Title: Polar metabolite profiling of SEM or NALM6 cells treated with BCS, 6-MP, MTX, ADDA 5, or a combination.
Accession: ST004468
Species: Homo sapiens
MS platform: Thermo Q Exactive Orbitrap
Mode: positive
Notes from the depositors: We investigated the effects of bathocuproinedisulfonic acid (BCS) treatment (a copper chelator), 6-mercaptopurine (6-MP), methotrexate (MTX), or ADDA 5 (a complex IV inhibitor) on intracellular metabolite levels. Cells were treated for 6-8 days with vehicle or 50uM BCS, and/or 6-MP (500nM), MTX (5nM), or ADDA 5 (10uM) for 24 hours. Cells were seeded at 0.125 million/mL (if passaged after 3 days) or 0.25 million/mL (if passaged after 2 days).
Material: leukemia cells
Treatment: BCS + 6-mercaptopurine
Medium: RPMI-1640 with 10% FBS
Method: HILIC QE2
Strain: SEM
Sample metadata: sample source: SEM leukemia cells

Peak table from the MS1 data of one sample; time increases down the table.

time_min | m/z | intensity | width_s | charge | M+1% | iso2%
0.17 | 107.060 | 1.6e6 | 6 | - | - | -
0.17 | 84.064 | 3.4e5 | 8 | - | - | -
0.17 | 98.074 | 3.0e5 | 12 | - | - | -
0.17 | 124.101 | 2.3e5 | 24 | - | - | -
0.19 | 86.079 | 1.6e6 | 12 | - | - | -
0.19 | 115.050 | 1.6e6 | 8 | - | - | -
0.19 | 99.079 | 1.5e6 | 8 | - | - | -
0.19 | 112.051 | 1.4e6 | 8 | - | - | -
0.19 | 76.039 | 1.4e6 | 6 | - | - | -
0.19 | 82.053 | 1.3e6 | 12 | - | - | -
0.19 | 100.087 | 9.8e5 | 8 | - | - | -
0.19 | 99.092 | 8.2e5 | 12 | - | - | -
0.19 | 96.056 | 6.2e5 | 9 | - | - | -
0.19 | 99.068 | 5.5e5 | 6 | - | - | -
0.19 | 96.068 | 3.9e5 | 8 | - | - | -
0.19 | 721.505 | 3.2e5 | 14 | - | - | -
0.22 | 126.093 | 5.3e5 | 26 | - | - | -
0.29 | 102.128 | 2.5e5 | 8 | - | - | -
0.32 | 113.107 | 4.0e5 | 15 | - | - | -
0.37 | 233.151 | 5.4e5 | 6 | - | - | -
0.37 | 272.161 | 1.8e5 | 14 | - | - | -
0.37 | 147.079 | 1.6e5 | 9 | - | - | -
0.37 | 241.120 | 1.3e5 | 12 | - | - | -
0.37 | 251.161 | 1.3e5 | 12 | - | - | -
0.39 | 202.109 | 1.6e6 | 126 | - | - | -
0.39 | 124.051 | 9.1e5 | 8 | - | - | -
0.39 | 124.096 | 5.0e5 | 9 | - | - | -
0.39 | 125.092 | 4.3e5 | 12 | - | - | -
0.39 | 86.073 | 3.0e5 | 33 | - | - | -
0.42 | 99.068 | 5.3e5 | 20 | - | - | -
0.42 | 121.064 | 4.4e5 | 132 | - | - | -
0.42 | 193.072 | 1.6e5 | 59 | - | - | -
0.42 | 191.112 | 1.4e5 | 26 | - | - | -
0.42 | 167.089 | 1.3e5 | 15 | - | - | -
0.44 | 72.068 | 9.1e5 | 11 | - | - | -
0.52 | 119.082 | 1.5e6 | 9 | - | - | -
0.52 | 86.079 | 1.5e6 | 17 | - | - | -
0.52 | 98.068 | 4.2e5 | 32 | - | - | -
0.52 | 143.101 | 4.1e5 | 12 | - | - | -
0.52 | 98.068 | 3.4e5 | 9 | - | - | -
0.52 | 90.055 | 3.0e5 | 17 | - | - | -
0.52 | 85.073 | 2.4e5 | 17 | - | - | -
0.52 | 198.185 | 1.5e5 | 54 | - | - | -
0.52 | 112.070 | 1.4e5 | 24 | - | - | -
0.57 | 144.175 | 1.4e5 | 36 | - | - | -
0.62 | 124.051 | 1.1e6 | 27 | 1 | 7 | -
0.62 | 98.048 | 9.2e5 | 20 | - | - | -
0.64 | 115.087 | 1.3e6 | 12 | - | - | -
0.64 | 96.068 | 5.9e5 | 29 | - | - | -
0.64 | 231.135 | 5.1e5 | 20 | - | - | -
0.64 | 114.103 | 5.0e5 | 12 | - | - | -
0.64 | 73.076 | 4.6e5 | 12 | - | - | -
0.64 | 98.075 | 2.9e5 | 11 | - | - | -
0.64 | 124.124 | 2.6e5 | 26 | - | - | -
0.64 | 238.130 | 1.7e5 | 20 | - | - | -
0.64 | 207.135 | 1.6e5 | 29 | - | - | -
0.64 | 265.140 | 1.3e5 | 36 | - | - | -
0.67 | 113.071 | 1.6e6 | 14 | - | - | -
0.67 | 115.050 | 1.5e6 | 12 | - | - | -
0.67 | 87.055 | 1.4e6 | 11 | - | - | -
0.67 | 107.060 | 1.4e6 | 14 | - | - | -
0.67 | 119.082 | 1.4e6 | 11 | - | - | -
0.67 | 192.124 | 1.4e6 | 23 | - | - | -
0.67 | 100.087 | 1.1e6 | 11 | - | - | -
0.67 | 74.060 | 1.1e6 | 12 | - | - | -
0.67 | 130.098 | 9.4e5 | 11 | - | - | -
0.67 | 84.056 | 8.9e5 | 18 | - | - | -
0.67 | 109.076 | 8.7e5 | 12 | - | - | -
0.67 | 99.092 | 8.6e5 | 12 | - | - | -
0.67 | 158.092 | 7.7e5 | 12 | - | - | -
0.67 | 96.056 | 6.2e5 | 14 | - | - | -
0.67 | 90.055 | 4.0e5 | 9 | - | - | -
0.67 | 233.151 | 3.9e5 | 11 | - | - | -
0.67 | 144.113 | 3.8e5 | 12 | - | - | -
0.67 | 222.135 | 3.6e5 | 12 | - | - | -
0.67 | 210.135 | 3.4e5 | 12 | - | - | -
0.67 | 80.049 | 2.5e5 | 32 | - | - | -
0.67 | 141.114 | 2.4e5 | 27 | - | - | -
0.67 | 272.161 | 1.8e5 | 44 | - | - | -
0.67 | 258.146 | 1.5e5 | 24 | - | - | -
0.69 | 124.082 | 1.7e6 | 6 | - | - | -
0.69 | 137.095 | 1.5e5 | 27 | - | - | -
0.72 | 99.079 | 1.3e6 | 9 | - | - | -
0.72 | 98.075 | 4.2e5 | 11 | - | - | -
0.72 | 105.045 | 2.7e5 | 18 | - | - | -
0.72 | 85.079 | 2.2e5 | 8 | - | - | -
0.72 | 198.087 | 1.7e5 | 8 | - | - | -
0.72 | 680.478 | 1.6e5 | 30 | - | - | -
0.72 | 132.077 | 1.5e5 | 65 | - | - | -
0.72 | 143.093 | 1.5e5 | 36 | - | - | -
0.72 | 94.053 | 1.4e5 | 26 | - | - | -
0.72 | 221.114 | 1.4e5 | 27 | - | - | -
0.72 | 336.325 | 1.4e5 | 17 | - | - | -
0.72 | 249.109 | 1.3e5 | 8 | - | - | -
0.74 | 76.039 | 1.4e6 | 11 | - | - | -
0.74 | 124.051 | 9.4e5 | 20 | - | - | -
0.74 | 86.084 | 6.4e5 | 8 | - | - | -
0.74 | 166.117 | 2.0e5 | 20 | - | - | -
0.74 | 162.103 | 1.4e5 | 23 | - | - | -
0.74 | 207.088 | 1.3e5 | 21 | - | - | -
